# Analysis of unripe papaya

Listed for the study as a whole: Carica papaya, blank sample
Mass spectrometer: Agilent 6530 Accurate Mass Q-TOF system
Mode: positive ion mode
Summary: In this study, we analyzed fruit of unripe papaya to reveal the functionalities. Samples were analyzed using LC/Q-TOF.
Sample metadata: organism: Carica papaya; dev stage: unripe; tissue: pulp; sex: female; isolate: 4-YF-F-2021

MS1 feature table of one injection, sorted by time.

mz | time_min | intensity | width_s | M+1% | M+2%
427.311 | 30.56 | 1.5e3 | 9 | - | -
280.234 | 30.58 | 2.0e3 | 6 | - | -
485.379 | 30.60 | 1.7e3 | 2 | - | -
171.147 | 30.60 | 2.1e3 | 19 | - | -
199.167 | 30.63 | 1.3e3 | 10 | - | -
172.097 | 30.63 | 1.5e3 | 5 | - | -
316.281 | 30.64 | 1.3e3 | 3 | - | -
261.109 | 30.65 | 2.8e3 | 97 | - | -
366.332 | 30.68 | 1.3e3 | 6 | - | -
572.429 | 30.68 | 1.4e3 | 1 | - | -
405.298 | 30.69 | 1.3e3 | 15 | - | -
228.195 | 30.70 | 1.8e3 | 11 | - | -
427.309 | 30.72 | 1.4e3 | 2 | - | -
199.167 | 30.72 | 1.3e3 | 5 | - | -
59.053 | 30.75 | 1.3e3 | 18 | - | -
337.216 | 30.76 | 2.4e3 | 6 | 26 | -
207.169 | 30.77 | 1.4e3 | 15 | - | -
449.325 | 30.78 | 1.5e3 | 20 | - | -
441.353 | 30.79 | 3.7e3 | 8 | - | -
258.240 | 30.79 | 1.3e3 | 11 | - | -
572.433 | 30.80 | 1.3e3 | 13 | - | -
427.314 | 30.81 | 1.3e3 | 14 | - | -
405.297 | 30.82 | 1.4e3 | 7 | 39 | -
379.303 | 30.84 | 1.6e3 | 7 | - | -
279.230 | 30.85 | 2.5e3 | 7 | - | -
226.214 | 30.85 | 2.1e3 | 6 | - | -
358.118 | 30.87 | 1.8e3 | 6 | - | -
397.333 | 30.88 | 2.7e3 | 7 | - | -
759.569 | 30.89 | 1.4e3 | 14 | - | -
452.316 | 30.90 | 1.5e3 | 2 | - | -
428.372 | 30.90 | 1.3e3 | 6 | - | -
270.170 | 30.92 | 1.3e3 | 5 | - | -
172.097 | 30.93 | 1.7e3 | 16 | - | -
373.349 | 30.93 | 1.4e3 | 3 | - | -
353.307 | 30.94 | 2.0e3 | 7 | - | -
309.280 | 30.97 | 1.4e3 | 6 | - | -
499.312 | 30.99 | 1.3e3 | 6 | - | -
759.572 | 30.99 | 1.4e3 | 2 | - | -
427.313 | 31.02 | 1.3e3 | 7 | - | -
264.252 | 31.03 | 2.5e3 | 6 | - | -
